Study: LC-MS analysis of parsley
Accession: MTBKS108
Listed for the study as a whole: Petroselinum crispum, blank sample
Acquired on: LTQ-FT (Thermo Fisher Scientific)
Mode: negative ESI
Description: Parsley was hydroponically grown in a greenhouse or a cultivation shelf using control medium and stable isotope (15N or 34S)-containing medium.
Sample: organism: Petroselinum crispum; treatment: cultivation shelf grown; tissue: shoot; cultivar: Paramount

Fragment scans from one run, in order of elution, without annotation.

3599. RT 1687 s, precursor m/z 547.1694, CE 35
**big peaks [> 30 %]** 391.1981 / 415.1669 / 418.4139 / 432.1519 / 441.1255 / 446.3985 / 458.4866 / 505.0657 / 517.4836 / 527.1265 / 529.2728
**mid-size peaks [5–30 %]** 309.1337 / 327.9400 / 385.2219 / 397.3854 / 411.6577 / 413.2872 / 463.3447 / 491.3005 / 503.2421 / 511.2996

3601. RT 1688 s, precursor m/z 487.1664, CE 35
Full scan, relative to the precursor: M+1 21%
**big peaks [> 30 %]** 271.0138 / 396.9837 / 441.4410 / 445.0507 / 468.9668
**mid-size peaks [5–30 %]** 161.1537 / 305.3716 / 306.1571 / 358.2591 / 369.1205 / 395.4253 / 399.3951 / 406.3825 / 443.1885 / 450.3687 / 452.1810 / 467.2141
**small peaks [≤ 5 %]** 355.3046 / 397.9496

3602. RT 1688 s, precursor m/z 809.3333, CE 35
**big peaks [> 30 %]** 454.9639 / 630.2768 / 679.6447 / 722.3161 / 732.8012 / 766.0125 / 767.2790 / 768.8952 / 775.5021 / 791.4911
**mid-size peaks [5–30 %]** 289.1345 / 303.1618 / 314.9566 / 335.3894 / 376.0822 / 411.0748 / 633.6236 / 731.4080 / 748.3939 / 774.3358

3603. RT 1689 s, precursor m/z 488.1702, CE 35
**big peaks [> 30 %]** 254.0264 / 271.9682 / 304.0705 / 470.3018
**mid-size peaks [5–30 %]** 178.9757 / 220.9362 / 280.0725 / 306.0906 / 309.8316 / 321.1330 / 326.1633 / 329.8719 / 332.9144 / 353.6863 / 373.4127 / 386.0876 / 397.8436 / 400.3122 / 408.1060 / 417.1100 / 425.0854 / 426.1797 / 429.4601 / 442.4325 / 456.2971 / 469.4146
**small peaks [≤ 5 %]** 193.1382 / 369.1074

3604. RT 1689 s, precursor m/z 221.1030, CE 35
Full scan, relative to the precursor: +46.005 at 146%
**big peaks [> 30 %]** 160.9489
**mid-size peaks [5–30 %]** 71.0037 / 85.0186 / 100.9715 / 113.0183 / 143.0050 / 158.9693
**small peaks [≤ 5 %]** 96.8915 / 124.9622

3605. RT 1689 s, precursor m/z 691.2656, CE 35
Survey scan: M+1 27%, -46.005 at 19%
**big peaks [> 30 %]** 292.9635 / 353.0771
**mid-size peaks [5–30 %]** 222.0376 / 317.3658 / 336.8578 / 366.2798 / 375.1426 / 439.1253 / 445.3680 / 464.7318 / 477.8053 / 508.9215 / 515.4118 / 557.4281 / 558.1964 / 559.4014 / 644.9780 / 647.1673 / 672.4302 / 673.5076
**small peaks [≤ 5 %]** 527.1675 / 550.0368

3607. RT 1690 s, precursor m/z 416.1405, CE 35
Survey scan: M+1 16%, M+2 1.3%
**big peaks [> 30 %]** 280.3580 / 397.1026 / 398.1820 / 399.6069

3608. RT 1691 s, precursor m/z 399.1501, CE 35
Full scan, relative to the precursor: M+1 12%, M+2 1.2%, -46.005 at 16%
**big peaks [> 30 %]** 355.2395
**mid-size peaks [5–30 %]** 353.2086
**small peaks [≤ 5 %]** 354.1899

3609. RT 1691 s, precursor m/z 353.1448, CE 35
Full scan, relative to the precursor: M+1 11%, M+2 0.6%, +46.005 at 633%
**big peaks [> 30 %]** 221.0946
**mid-size peaks [5–30 %]** 160.9833 / 222.0942

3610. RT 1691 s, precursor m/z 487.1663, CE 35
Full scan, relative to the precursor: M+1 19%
**big peaks [> 30 %]** 441.1677
**mid-size peaks [5–30 %]** 397.2617 / 443.0197 / 467.4361 / 469.1785
**small peaks [≤ 5 %]** 223.0580 / 243.2007 / 423.2822

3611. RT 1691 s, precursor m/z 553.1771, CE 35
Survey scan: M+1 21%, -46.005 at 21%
**big peaks [> 30 %]** 343.3415 / 395.3072 / 509.3729 / 515.3174 / 517.3866 / 535.3055
**mid-size peaks [5–30 %]** 283.3561 / 385.4650 / 425.3110 / 431.1531 / 461.2191 / 463.2301 / 469.0968 / 481.3066 / 507.1586 / 519.3802 / 525.0387
**small peaks [≤ 5 %]** 420.2057

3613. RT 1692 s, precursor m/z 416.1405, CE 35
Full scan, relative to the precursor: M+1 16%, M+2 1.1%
**big peaks [> 30 %]** 236.1885 / 253.9991 / 277.1295 / 311.1115 / 398.4003
**mid-size peaks [5–30 %]** 160.8262 / 205.1790 / 235.1150 / 374.3011

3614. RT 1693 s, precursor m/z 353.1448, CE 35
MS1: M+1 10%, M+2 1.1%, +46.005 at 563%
**big peaks [> 30 %]** 221.0742
**mid-size peaks [5–30 %]** 160.9586 / 222.0930

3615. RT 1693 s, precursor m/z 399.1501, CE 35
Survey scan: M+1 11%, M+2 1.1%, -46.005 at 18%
**big peaks [> 30 %]** 355.3134
**mid-size peaks [5–30 %]** 353.2100 / 354.4868

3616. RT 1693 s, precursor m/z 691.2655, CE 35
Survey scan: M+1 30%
**big peaks [> 30 %]** 293.0045 / 353.2318
**mid-size peaks [5–30 %]** 253.0833 / 279.1861 / 335.0795 / 346.2270 / 404.4059 / 440.2202 / 479.3308 / 483.1946 / 515.5933 / 525.4781 / 539.3720 / 545.3272 / 576.6504 / 593.1683 / 596.4272 / 599.4892 / 601.1708 / 604.6245 / 645.5438 / 671.5119 / 672.3831 / 673.3815

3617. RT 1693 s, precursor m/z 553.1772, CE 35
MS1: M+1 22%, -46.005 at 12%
**big peaks [> 30 %]** 226.0750 / 328.2464 / 395.2039 / 481.2734 / 493.0627 / 507.1993 / 509.3148 / 515.3964 / 535.1783
**mid-size peaks [5–30 %]** 178.9780 / 197.9781 / 321.2734 / 331.3091 / 332.2054 / 353.2155 / 391.3639 / 394.2947 / 421.0208 / 423.4799 / 457.2557 / 461.2369 / 462.3088 / 501.4477 / 506.4263 / 510.4804
**small peaks [≤ 5 %]** 446.9782 / 468.9168

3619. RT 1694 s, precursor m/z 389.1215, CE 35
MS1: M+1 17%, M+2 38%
**big peaks [> 30 %]** 226.9882 / 353.2032 / 359.2325
**mid-size peaks [5–30 %]** 203.0024 / 258.8847 / 357.0636
**small peaks [≤ 5 %]** 182.0270 / 249.1862 / 302.2774

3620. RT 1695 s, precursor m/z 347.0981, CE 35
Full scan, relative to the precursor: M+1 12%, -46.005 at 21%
**big peaks [> 30 %]** 166.0417 / 301.1639
**mid-size peaks [5–30 %]** 167.0465 / 182.2014 / 329.0774
**small peaks [≤ 5 %]** 255.0193 / 327.9537

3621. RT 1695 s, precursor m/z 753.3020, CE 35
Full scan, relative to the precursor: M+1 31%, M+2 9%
**big peaks [> 30 %]** 400.0607 / 466.3187 / 467.2083 / 569.1985 / 621.0908 / 733.4586
**mid-size peaks [5–30 %]** 281.0249 / 334.1111 / 337.0272 / 347.4134 / 369.0894 / 373.3229 / 376.0617 / 398.2506 / 407.1480 / 437.1812 / 474.2994 / 488.8442 / 529.2639 / 561.1265 / 568.3127 / 609.4316 / 627.1730 / 658.4234 / 671.5435 / 707.5140 / 717.2964 / 735.0161

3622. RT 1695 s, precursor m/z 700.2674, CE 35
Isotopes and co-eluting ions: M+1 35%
**big peaks [> 30 %]** 346.2036 / 682.4918
**mid-size peaks [5–30 %]** 370.0026 / 404.0602 / 423.3310 / 457.1481 / 538.5578 / 567.2615 / 567.8716 / 609.2833 / 611.5689 / 612.7311 / 614.4774 / 655.7103 / 656.4433 / 664.3250 / 680.4398
**small peaks [≤ 5 %]** 327.7642 / 336.2340 / 397.3896 / 529.1058 / 585.9482 / 665.1197 / 677.7961

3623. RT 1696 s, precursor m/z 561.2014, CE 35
**big peaks [> 30 %]** 515.3130
**mid-size peaks [5–30 %]** 357.1500 / 359.2345 / 432.3441 / 475.1650 / 517.1778 / 543.2244
**small peaks [≤ 5 %]** 233.0110 / 441.1758 / 455.2844 / 480.9832 / 525.0291

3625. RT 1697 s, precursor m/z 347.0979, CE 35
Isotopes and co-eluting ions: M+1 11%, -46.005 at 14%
**big peaks [> 30 %]** 166.0661 / 301.1756
**mid-size peaks [5–30 %]** 167.0724 / 182.0642 / 328.0232
**small peaks [≤ 5 %]** 329.0001

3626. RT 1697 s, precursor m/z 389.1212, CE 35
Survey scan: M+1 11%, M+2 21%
**big peaks [> 30 %]** 353.3074
**mid-size peaks [5–30 %]** 197.1435 / 227.1191 / 359.2299 / 371.3547
**small peaks [≤ 5 %]** 151.1191

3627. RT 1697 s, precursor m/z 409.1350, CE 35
**big peaks [> 30 %]** 363.2834
**mid-size peaks [5–30 %]** 349.2511 / 391.2749
**small peaks [≤ 5 %]** 233.2023

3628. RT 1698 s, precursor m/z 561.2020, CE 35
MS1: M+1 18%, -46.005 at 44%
**big peaks [> 30 %]** 515.3059
**mid-size peaks [5–30 %]** 359.1915 / 543.0434
**small peaks [≤ 5 %]** 477.3328 / 517.1905 / 531.1401

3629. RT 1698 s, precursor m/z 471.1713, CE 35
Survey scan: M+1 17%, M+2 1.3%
**big peaks [> 30 %]** 175.0173 / 295.1714 / 353.1948 / 354.2966 / 411.1656 / 453.2969 / 454.3494
**mid-size peaks [5–30 %]** 156.9777 / 161.0200 / 296.2733 / 357.2985 / 409.3163 / 412.2747 / 428.1535 / 435.1792
**small peaks [≤ 5 %]** 143.0645 / 277.0457 / 283.0072 / 300.1975 / 337.1979 / 391.2837

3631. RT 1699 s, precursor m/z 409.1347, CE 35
**big peaks [> 30 %]** 363.1955
**mid-size peaks [5–30 %]** 391.2737
**small peaks [≤ 5 %]** 233.0736 / 349.2863

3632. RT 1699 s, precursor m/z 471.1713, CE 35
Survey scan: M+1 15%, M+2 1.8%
**big peaks [> 30 %]** 295.1098 / 353.1838 / 411.2101 / 453.2411 / 454.2664
**mid-size peaks [5–30 %]** 157.0379 / 161.0190 / 175.0087 / 277.1357 / 296.2584 / 337.1108 / 354.2491 / 357.3753 / 409.2357 / 410.2149 / 412.2747 / 427.7049 / 435.3037
**small peaks [≤ 5 %]** 273.0689 / 365.2227 / 391.4402 / 395.3648 / 426.3677

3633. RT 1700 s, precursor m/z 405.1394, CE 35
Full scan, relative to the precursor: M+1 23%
**big peaks [> 30 %]** 359.1538
**mid-size peaks [5–30 %]** 242.9954 / 276.3167 / 345.2247 / 361.3803 / 387.2778
**small peaks [≤ 5 %]** 161.0592 / 179.1596 / 239.2032

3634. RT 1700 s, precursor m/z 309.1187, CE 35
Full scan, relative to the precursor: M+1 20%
**big peaks [> 30 %]** 144.9394 / 263.1235
**mid-size peaks [5–30 %]** 100.9812 / 112.9152 / 119.0200 / 178.9621 / 181.0858 / 225.0544 / 237.2631 / 291.0451
**small peaks [≤ 5 %]** 126.9720
